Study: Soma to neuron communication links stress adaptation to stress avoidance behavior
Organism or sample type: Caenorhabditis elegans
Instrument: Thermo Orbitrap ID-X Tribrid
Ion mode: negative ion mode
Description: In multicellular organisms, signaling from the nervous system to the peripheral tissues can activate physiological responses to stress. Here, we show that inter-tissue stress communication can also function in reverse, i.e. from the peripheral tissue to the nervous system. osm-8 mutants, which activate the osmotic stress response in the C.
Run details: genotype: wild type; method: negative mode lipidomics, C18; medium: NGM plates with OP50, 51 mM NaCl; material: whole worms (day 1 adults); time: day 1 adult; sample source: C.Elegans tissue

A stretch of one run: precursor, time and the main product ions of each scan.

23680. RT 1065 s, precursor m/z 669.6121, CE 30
223.2074 [4%]
224.2109 [5%]
225.2154 [2%]
249.2243 [3%]
250.2267 [4%]
251.2307 [2%]
321.3173 [2%]
322.3210 [3%]
323.3224 [4%]
338.3452 [2%]
339.3474 [3%]
340.3454 [2%]
341.3349 [3%]
364.3585 [7%]
365.3610 [14%]
366.3638 [14%]
367.3668 [7%]
381.3576 [3%]
382.3616 [4%]
561.5688 [4%]
576.5695 [2%]
577.5717 [9%]
578.5790 [3%]
579.5802 [9%]
607.5853 [11%]
608.5907 [20%]
609.4637 [2%]
609.5929 [100%]
609.7224 [2%]
610.5997 [4%]
669.6177 [6%]

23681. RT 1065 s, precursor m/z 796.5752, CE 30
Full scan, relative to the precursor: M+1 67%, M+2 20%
97.0657 [7%]
100.9335 [100%]
101.0247 [4%]
101.9343 [3%]
115.9212 [2%]
158.9754 [71%]
159.0301 [2%]
159.0658 [8%]
159.9770 [3%]

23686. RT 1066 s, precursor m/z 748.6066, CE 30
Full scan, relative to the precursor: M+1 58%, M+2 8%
88.0230 [3%]
141.0168 [100%]
168.9581 [4%]
173.0028 [4%]

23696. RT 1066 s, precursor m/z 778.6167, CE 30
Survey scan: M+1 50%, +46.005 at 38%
127.0770 [4%]
141.0168 [100%]
171.0674 [3%]
171.1032 [5%]
636.5921 [3%]

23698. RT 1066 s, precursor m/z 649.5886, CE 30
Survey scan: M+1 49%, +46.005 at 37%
69.4619 [29%]
76.3955 [43%]
77.2210 [36%]
116.4969 [37%]
117.8139 [33%]
606.5803 [100%]

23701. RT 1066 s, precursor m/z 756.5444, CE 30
119.0353 [3%]
140.0124 [3%]
148.9526 [14%]
196.0385 [3%]
281.2487 [100%]
282.2523 [4%]
295.2641 [34%]
309.2800 [67%]
310.2854 [4%]
446.3033 [3%]
464.3155 [5%]
474.3380 [4%]
492.3458 [8%]

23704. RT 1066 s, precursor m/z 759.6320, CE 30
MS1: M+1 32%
81.0694 [2%]
121.0294 [100%]
122.0328 [16%]
281.2515 [3%]
282.2505 [5%]
295.2636 [3%]
370.3374 [3%]
462.3191 [2%]
589.5701 [3%]
619.5899 [3%]
636.5991 [14%]
637.5988 [60%]
638.6014 [6%]

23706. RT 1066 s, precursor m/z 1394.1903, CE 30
166.8331 [6%]
209.7859 [6%]
281.2487 [100%]
293.9474 [6%]
295.2648 [26%]
309.2809 [39%]
325.3099 [10%]
756.5903 [58%]
757.5908 [7%]
786.6046 [14%]

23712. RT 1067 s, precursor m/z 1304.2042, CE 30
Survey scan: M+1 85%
323.3336 [3%]
394.3688 [4%]
588.5724 [2%]
606.5841 [4%]
636.5934 [100%]
637.5981 [12%]

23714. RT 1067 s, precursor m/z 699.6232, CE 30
253.2162 [5%]
254.2212 [2%]
353.3476 [4%]
354.3464 [4%]
395.3716 [3%]
396.3815 [7%]
397.3871 [10%]
408.3826 [5%]
409.3883 [6%]
591.5826 [3%]
603.5911 [3%]
607.5853 [3%]
621.5969 [3%]
637.5996 [8%]
638.6038 [15%]
639.6066 [100%]
640.6115 [5%]

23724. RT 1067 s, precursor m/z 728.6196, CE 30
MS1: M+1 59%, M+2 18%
92.9748 [10%]
121.0293 [100%]
122.0332 [21%]
123.0354 [6%]
242.2864 [6%]
268.9630 [6%]
269.2505 [10%]
281.2486 [52%]
282.2556 [8%]
283.2636 [66%]
670.6290 [13%]

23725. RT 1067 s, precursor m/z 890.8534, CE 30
101.8647 [6%]
168.0446 [11%]
209.1551 [7%]
283.2642 [100%]
284.2669 [69%]
393.8476 [6%]
606.5865 [7%]
607.5906 [18%]
636.5987 [40%]
817.6831 [38%]
818.6748 [6%]

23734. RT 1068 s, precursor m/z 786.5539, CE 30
140.0120 [4%]
148.9525 [46%]
253.2184 [7%]
267.2327 [14%]
281.2486 [100%]
282.2535 [6%]
295.2642 [16%]
311.2971 [5%]
325.3113 [30%]
326.3172 [3%]
339.3292 [4%]
353.3443 [2%]
522.3564 [4%]

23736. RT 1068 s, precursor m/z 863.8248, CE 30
136.8199 [8%]
167.2036 [7%]
168.0435 [16%]
255.1977 [12%]
255.2321 [62%]
256.2362 [33%]
788.6720 [13%]
789.6735 [100%]
790.6783 [8%]

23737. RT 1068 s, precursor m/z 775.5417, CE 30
139.0074 [28%]
491.3079 [42%]
509.3179 [32%]
715.5145 [100%]

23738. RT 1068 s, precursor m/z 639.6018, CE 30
71.0677 [5%]
241.2165 [2%]
253.2175 [5%]
254.2213 [4%]
255.2518 [3%]
323.3343 [2%]
324.3370 [4%]
325.3401 [4%]
326.3421 [2%]
353.3561 [2%]
354.3457 [4%]
371.3521 [3%]
372.3516 [2%]
394.3673 [3%]
395.3727 [4%]
396.3787 [8%]
397.3854 [11%]
408.3849 [5%]
409.3878 [9%]
412.3699 [3%]
413.3705 [3%]
439.7335 [1%]
548.7838 [1%]
590.5789 [2%]
591.5844 [6%]
598.6046 [1%]
607.5801 [3%]
621.5960 [5%]
639.6046 [100%]

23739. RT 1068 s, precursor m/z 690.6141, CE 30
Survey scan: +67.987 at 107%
83.0250 [100%]
148.1095 [11%]
217.9075 [15%]
276.2099 [13%]

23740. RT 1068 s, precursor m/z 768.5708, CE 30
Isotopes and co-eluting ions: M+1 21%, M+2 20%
90.0916 [58%]
100.9341 [89%]
101.9339 [65%]
103.0406 [54%]
123.9877 [45%]
131.0355 [100%]
131.0729 [49%]
158.9749 [81%]
425.9922 [46%]
525.5505 [47%]

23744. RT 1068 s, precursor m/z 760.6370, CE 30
121.0294 [100%]
122.0332 [24%]
227.1747 [7%]
240.2432 [7%]
637.5966 [20%]
638.6004 [55%]

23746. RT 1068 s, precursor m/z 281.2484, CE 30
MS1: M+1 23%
281.1411 [1%]
281.1833 [1%]
281.2486 [100%]
281.3303 [1%]

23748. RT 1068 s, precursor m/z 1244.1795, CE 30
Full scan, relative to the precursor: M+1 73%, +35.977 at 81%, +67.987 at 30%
245.7285 [10%]
636.5934 [100%]
637.5961 [20%]
684.4847 [12%]

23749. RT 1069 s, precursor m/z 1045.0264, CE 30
437.4366 [100%]
438.4397 [81%]

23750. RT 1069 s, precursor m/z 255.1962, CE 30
255.1237 [1%]
255.1627 [1%]
255.1980 [8%]
255.2327 [100%]

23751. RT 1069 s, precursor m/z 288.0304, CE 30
59.0138 [100%]
185.9629 [5%]
203.9730 [12%]
227.9730 [18%]
228.9801 [4%]

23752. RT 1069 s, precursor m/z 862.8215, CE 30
165.9028 [2%]
168.0430 [22%]
220.0555 [2%]
255.1991 [7%]
255.2321 [36%]
255.2648 [3%]
413.1399 [3%]
606.5840 [7%]
787.6740 [7%]
788.6737 [100%]
789.6757 [10%]

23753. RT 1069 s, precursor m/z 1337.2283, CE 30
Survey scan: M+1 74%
415.3069 [31%]
636.5967 [74%]
637.6019 [100%]
638.6009 [85%]
639.6082 [42%]
1042.2494 [45%]

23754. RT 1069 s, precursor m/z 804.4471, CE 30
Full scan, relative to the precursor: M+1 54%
85.6719 [100%]
165.9611 [98%]
234.7664 [93%]
249.4640 [94%]
262.4251 [83%]
367.4832 [94%]

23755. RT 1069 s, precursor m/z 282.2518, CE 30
70.6303 [7%]
235.6041 [7%]
282.2522 [100%]

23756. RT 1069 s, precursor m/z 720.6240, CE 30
83.0249 [34%]
112.9855 [100%]
146.5593 [3%]
281.2501 [3%]

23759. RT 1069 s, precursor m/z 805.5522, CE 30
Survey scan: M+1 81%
107.0672 [26%]
126.2534 [30%]
126.2655 [28%]
161.3985 [30%]
329.4222 [24%]
745.5302 [100%]

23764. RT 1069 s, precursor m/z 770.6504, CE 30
100.9342 [59%]
133.0506 [100%]
195.2029 [36%]
412.7287 [38%]
563.3059 [37%]

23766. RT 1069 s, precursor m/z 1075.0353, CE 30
186.3613 [19%]
636.5906 [100%]
637.5961 [95%]

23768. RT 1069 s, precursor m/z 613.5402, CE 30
72.0345 [86%]
154.1855 [100%]
204.8590 [100%]
315.7466 [82%]
337.2693 [88%]

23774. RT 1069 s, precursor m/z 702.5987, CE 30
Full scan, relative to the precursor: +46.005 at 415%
99.6028 [85%]
252.2674 [100%]
258.9420 [97%]
330.5912 [96%]

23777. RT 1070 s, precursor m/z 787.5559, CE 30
130.9147 [4%]
140.0118 [8%]
148.9519 [32%]
154.8971 [4%]
168.0440 [17%]
196.0377 [4%]
219.7818 [4%]
221.1550 [5%]
253.2164 [5%]
267.2339 [14%]
268.2366 [6%]
281.2485 [60%]
282.2532 [21%]
295.2643 [100%]
296.2678 [52%]
311.2946 [32%]
312.2992 [18%]
325.3122 [12%]
326.3154 [13%]
426.4797 [4%]
524.8051 [4%]
540.1238 [5%]

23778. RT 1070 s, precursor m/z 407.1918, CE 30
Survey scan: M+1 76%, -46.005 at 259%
52.9948 [100%]
336.2681 [90%]

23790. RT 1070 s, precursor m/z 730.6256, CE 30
269.2504 [10%]
281.2504 [14%]
282.2527 [10%]
284.2703 [5%]
384.3582 [6%]
385.3628 [9%]
427.4002 [7%]
469.6909 [5%]
486.7867 [4%]
549.7733 [4%]
669.6238 [13%]
670.6270 [28%]
671.6310 [100%]

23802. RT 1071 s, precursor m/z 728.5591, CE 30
121.0293 [2%]
241.2172 [2%]
253.2172 [3%]
337.3477 [4%]
382.3690 [3%]
383.3531 [16%]
426.3951 [9%]
438.3951 [8%]
668.6199 [100%]
669.6236 [12%]

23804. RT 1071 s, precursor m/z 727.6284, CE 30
241.2173 [2%]
253.2171 [3%]
337.3477 [3%]
382.3689 [3%]
383.3529 [15%]
426.3953 [9%]
438.3952 [8%]
668.6201 [100%]

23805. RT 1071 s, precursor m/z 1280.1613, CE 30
139.6033 [91%]
949.8507 [82%]
1272.1011 [100%]
